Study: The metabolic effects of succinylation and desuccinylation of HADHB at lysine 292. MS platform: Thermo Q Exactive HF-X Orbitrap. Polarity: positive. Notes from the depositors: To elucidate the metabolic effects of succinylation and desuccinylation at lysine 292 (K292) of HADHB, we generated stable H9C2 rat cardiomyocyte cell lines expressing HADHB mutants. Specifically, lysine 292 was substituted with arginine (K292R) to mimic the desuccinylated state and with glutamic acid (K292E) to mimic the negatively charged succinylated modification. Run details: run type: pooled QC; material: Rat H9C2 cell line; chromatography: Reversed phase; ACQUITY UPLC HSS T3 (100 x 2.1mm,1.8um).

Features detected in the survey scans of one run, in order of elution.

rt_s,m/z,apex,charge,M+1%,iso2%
400,558.4393,1.9e6,-,-,-
400,105.0869,1.7e6,-,-,-
400,418.3269,1.4e6,-,-,-
400,113.0601,9.8e5,-,-,-
401,744.5888,8.0e6,1,47,-
401,719.5973,7.2e6,-,-,-
401,807.5725,7.0e6,-,-,-
401,690.5555,6.9e6,1,41,-
401,708.5457,6.2e6,-,-,-
401,88.0763,5.5e6,-,-,-
401,407.3858,5.1e6,-,-,-
401,754.5352,5.1e6,1,48,-
401,374.3637,4.9e6,1,32,-
401,436.2816,3.1e6,-,-,-
401,228.2686,2.9e6,-,-,-
401,224.0635,2.9e6,-,-,-
401,127.1117,2.3e6,-,-,-
401,484.2814,2.2e6,-,-,-
401,81.3960,2.1e6,-,-,-
401,322.0777,2.0e6,-,-,-
401,161.0961,2.0e6,-,-,-
401,250.2165,1.7e6,-,-,-
401,147.1175,1.6e6,-,-,-
401,87.4012,1.5e6,-,-,-
401,225.0608,1.3e6,-,-,-
401,117.0703,9.1e5,-,-,-
402,794.6070,9.8e6,-,-,-
402,792.5891,8.5e6,1,55,-
402,466.3292,8.3e6,1,28,-
402,780.5473,7.9e6,1,59,-
402,834.5944,7.2e6,1,56,-
402,776.5510,5.5e6,-,-,-
402,253.1620,5.4e6,-,-,-
402,775.6062,5.0e6,-,-,-
402,719.5349,4.1e6,-,-,-
402,81.3930,3.9e6,-,-,-
402,78.1734,3.5e6,-,-,-
402,289.2375,3.2e6,-,-,-
402,133.1013,3.0e6,-,-,-
402,837.6163,3.0e6,-,-,-
402,189.1640,2.7e6,-,-,-
402,84.2837,2.6e6,-,-,-
402,723.5087,2.5e6,-,-,-
402,84.5107,2.3e6,-,-,-
402,125.0000,1.9e6,-,-,-
402,81.5049,1.9e6,-,-,-
402,570.2836,1.4e6,-,-,-
402,78.5050,1.2e6,-,-,-
402,173.1329,1.2e6,-,-,-
402,729.5889,6.5e6,-,-,-
402,466.2920,5.0e6,-,-,-
402,306.2635,3.8e6,-,-,-
402,105.1107,3.0e6,-,-,-
402,241.2269,2.7e6,-,-,-
402,280.2637,2.2e6,-,-,-
402,269.2110,1.4e6,-,-,-
403,350.2891,8.6e6,-,-,-
403,333.2634,6.5e6,-,-,-
403,313.2743,6.3e6,-,-,-
403,424.2817,4.1e6,-,-,-
403,327.2143,4.0e6,-,-,-
403,554.2838,3.2e6,-,-,-
403,355.2451,3.1e6,-,-,-
403,339.3375,2.7e6,-,-,-
403,749.5978,1.9e6,-,-,-
403,149.0960,1.8e6,-,-,-
404,394.3145,8.1e6,-,-,-
404,305.2327,6.7e6,-,-,-
404,253.1774,1.1e6,-,-,-
405,393.2867,6.7e6,-,-,-
405,459.2920,4.2e6,-,-,-
405,833.5842,2.7e6,-,-,-
405,542.3889,2.5e6,-,-,-
405,482.3679,2.2e6,-,-,-
405,391.3136,1.8e6,-,-,-
405,81.5074,1.3e6,-,-,-
405,602.4459,6.6e6,-,-,-
405,299.2183,4.4e6,-,-,-
405,209.1386,3.0e6,-,-,-
405,351.2940,1.4e6,-,-,-
406,409.3179,8.0e6,-,-,-
406,475.3235,4.8e6,-,-,-
406,403.2449,4.8e6,-,-,-
406,548.5084,4.3e6,-,-,-
406,255.2321,3.9e6,-,-,-
406,522.5039,3.3e6,-,-,-
406,131.6287,2.1e6,-,-,-
406,195.1229,2.0e6,-,-,-
407,425.3425,3.7e6,-,-,-
407,453.3426,2.7e6,-,-,-
407,408.3878,1.8e6,-,-,-
408,928.8766,3.4e6,-,-,-
408,929.8803,3.2e6,-,-,-
408,286.3108,2.8e6,-,-,-
408,505.3106,2.5e6,-,-,-
408,356.3522,2.4e6,-,-,-
408,205.1224,2.4e6,-,-,-
408,371.1005,2.1e6,-,-,-
408,404.2840,2.1e6,-,-,-
409,518.3240,7.3e6,-,-,-
